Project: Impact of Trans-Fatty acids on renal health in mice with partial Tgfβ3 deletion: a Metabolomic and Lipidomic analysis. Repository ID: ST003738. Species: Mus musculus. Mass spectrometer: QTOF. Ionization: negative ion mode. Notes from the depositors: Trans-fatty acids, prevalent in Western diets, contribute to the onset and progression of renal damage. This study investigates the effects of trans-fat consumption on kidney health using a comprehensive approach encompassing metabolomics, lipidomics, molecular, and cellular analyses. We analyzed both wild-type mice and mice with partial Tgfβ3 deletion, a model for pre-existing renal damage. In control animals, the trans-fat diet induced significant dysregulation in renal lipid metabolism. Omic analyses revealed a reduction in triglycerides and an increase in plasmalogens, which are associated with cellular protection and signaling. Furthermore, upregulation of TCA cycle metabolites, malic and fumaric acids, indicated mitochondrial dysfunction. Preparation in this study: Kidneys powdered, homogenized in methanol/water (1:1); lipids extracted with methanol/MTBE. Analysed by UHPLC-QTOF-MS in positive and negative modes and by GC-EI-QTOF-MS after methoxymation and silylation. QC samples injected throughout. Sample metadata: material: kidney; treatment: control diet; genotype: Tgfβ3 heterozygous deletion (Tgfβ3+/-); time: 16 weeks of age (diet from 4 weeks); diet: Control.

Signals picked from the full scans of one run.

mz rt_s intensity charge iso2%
336.860 37 1.6e4 1 -
304.910 37 9.2e3 - -
408.790 37 5.5e3 - -
453.787 37 5.1e3 - -
174.878 37 4.5e3 - -
102.949 38 5.8e4 1 -
146.939 38 5.6e4 1 -
190.929 38 3.7e4 1 8
58.959 38 1.8e4 - -
307.856 38 1.6e4 1 7
158.979 38 1.4e4 - -
217.861 38 1.1e4 - -
114.989 38 1.1e4 1 -
532.020 38 1.0e4 1 27
173.871 38 9.5e3 - -
352.855 38 7.7e3 - -
129.881 38 7.4e3 - -
218.868 38 6.1e3 - -
263.866 38 4.6e3 - -
100.953 38 4.4e3 - -
145.934 39 9.0e3 - -
235.927 40 1.0e4 - -
258.916 40 5.2e3 - -
112.986 41 1.5e5 1 -
236.015 41 2.7e4 - -
168.028 42 7.4e4 - -
181.072 42 3.4e4 - -
396.127 42 3.0e4 1 10
107.036 42 1.8e4 - -
184.001 42 1.6e4 - -
225.986 42 9.0e3 - -
154.062 42 7.6e3 - -
88.040 42 6.9e3 - -
241.960 42 6.7e3 - -
100.041 42 6.3e3 - -
309.096 42 5.4e3 - -
180.066 42 4.7e3 - -
144.066 42 4.4e3 - -
146.045 43 7.7e4 1 -
102.055 43 5.3e4 1 -
243.062 43 4.0e4 - -
302.066 43 2.6e4 - -
92.927 43 1.8e4 - -
142.997 43 1.5e4 - -
94.924 43 1.4e4 - -
293.042 43 1.3e4 - -
390.954 43 1.1e4 - -
325.031 43 9.4e3 - -
179.055 43 8.4e3 - -
304.063 43 7.7e3 - -
99.008 43 4.9e3 - -
59.014 43 4.8e3 - -
178.017 43 4.3e3 - -
124.007 44 1.0e6 1 4
267.073 44 1.9e5 - -
271.003 44 6.1e4 1 9
135.030 44 5.6e4 1 -
193.034 44 4.8e4 1 -
214.048 44 3.5e4 - -
181.965 44 3.2e4 - -
286.977 44 2.2e4 1 -
132.029 44 1.8e4 - -
377.085 44 1.4e4 - -
108.019 44 1.3e4 - -
113.024 44 1.3e4 - -
139.983 44 1.3e4 - -
183.962 44 1.2e4 - -
282.083 44 1.1e4 - -
111.019 44 1.0e4 - -
340.032 44 1.0e4 - -
110.024 44 7.6e3 - -
245.043 44 6.9e3 - -
250.993 44 6.9e3 - -
140.011 44 6.6e3 - -
414.069 44 6.5e3 - -
466.123 44 5.7e3 - -
507.067 44 5.5e3 - -
106.980 44 5.1e3 - -
356.098 44 5.0e3 1 -
379.084 44 5.0e3 - -
418.028 44 4.6e3 - -
95.934 44 4.6e3 - -
108.901 44 4.5e3 - -
418.001 44 4.3e3 - -
160.841 45 8.4e5 - -
162.838 45 7.6e5 - -
197.807 45 5.6e5 - -
195.810 45 4.5e5 - -
199.804 45 2.6e5 - -
185.021 45 1.5e5 1 -
360.071 45 7.1e4 1 3
381.110 45 6.3e4 - -
201.801 45 5.0e4 - -
337.044 45 4.9e4 1 2
128.034 45 4.8e4 1 -
151.025 45 4.3e4 - -
158.845 45 4.2e4 - -
195.050 45 3.8e4 - -
166.832 45 2.3e4 - -
218.102 45 2.1e4 1 -
152.995 45 2.0e4 - -
193.814 45 2.0e4 - -
161.841 45 1.7e4 - -
163.838 45 1.6e4 - -
332.017 45 1.0e4 - -
198.807 45 1.0e4 - -
196.810 45 8.4e3 - -
133.013 45 7.0e3 - -
420.033 45 6.8e3 - -
167.020 45 5.7e3 - -
383.109 45 5.7e3 - -
165.835 45 5.1e3 - -
485.086 45 5.0e3 - -
200.804 45 4.8e3 - -
347.991 45 4.7e3 - -
242.979 45 4.6e3 - -
242.079 46 2.3e5 1 2
125.872 46 1.5e5 - -
273.037 46 1.3e5 1 3
127.869 46 1.1e5 - -
110.985 46 5.9e4 - -
292.071 46 2.1e4 - -
168.041 46 1.8e4 1 -
78.959 46 1.7e4 - -
129.866 46 1.7e4 - -
273.909 46 1.4e4 - -
200.880 46 1.3e4 - -
442.124 46 1.1e4 1 -
309.885 46 1.0e4 - -
123.877 46 8.7e3 - -
288.875 46 7.8e3 - -
294.068 46 7.3e3 - -
311.883 46 7.1e3 - -
290.873 46 6.8e3 - -
115.003 46 6.3e3 - -
185.874 46 6.2e3 - -
277.072 46 5.9e3 - -
141.867 46 4.9e3 - -
202.877 46 4.3e3 - -
530.140 46 4.2e3 - -
187.041 47 5.2e4 1 -
89.024 47 2.9e4 1 -
186.044 47 1.5e4 - -
346.126 47 1.4e4 1 -
157.844 47 1.1e4 - -
159.841 47 7.9e3 - -
303.920 47 6.8e3 - -
217.051 47 6.2e3 - -
115.020 48 2.1e4 - -
955.972 48 1.9e4 1 36
114.023 48 6.0e3 - -
178.919 48 4.9e3 - -
171.006 48 4.7e3 - -
660.167 49 4.8e3 1 -
302.101 50 3.8e4 1 2
119.035 50 6.4e3 - -
132.867 50 6.2e3 - -
412.168 50 5.4e3 - -
211.001 51 7.2e3 - -
376.191 51 4.5e3 1 -
514.285 52 1.0e5 1 8
134.865 52 6.5e3 - -
368.088 53 1.5e4 1 10
354.072 53 1.2e4 1 -
213.055 53 9.0e3 - -
243.027 53 8.5e3 - -
300.049 53 8.2e3 1 -
121.029 53 6.4e3 - -
126.996 54 4.0e4 1 28
409.109 54 7.8e3 1 -
317.082 54 4.3e3 1 -
96.967 55 3.7e4 - -
135.902 55 4.5e3 - -
166.920 56 4.5e3 1 14
181.064 58 6.4e3 - -
259.022 58 4.5e3 - -
151.897 62 5.0e3 - -
152.904 63 5.1e3 - -
269.123 64 6.4e3 1 -
347.093 66 4.9e3 1 -
289.087 68 8.8e3 1 -
311.223 71 7.8e3 1 -
283.137 71 4.6e3 1 -
982.990 77 7.5e3 1 -
315.254 79 6.0e3 1 -
417.229 82 6.4e3 1 -
385.223 82 4.7e3 1 -
265.149 83 1.6e5 1 4
96.961 83 2.4e4 - -
297.153 88 2.8e4 1 5
309.175 93 6.6e4 1 -
265.158 94 1.6e5 1 2
181.064 95 7.7e3 - -
666.060 97 1.2e4 1 18
295.228 98 1.0e4 1 -
353.201 99 3.8e4 1 6
397.227 101 1.9e4 1 8
441.253 103 8.2e3 1 9
311.169 104 1.1e5 1 5
319.228 104 4.6e3 1 -
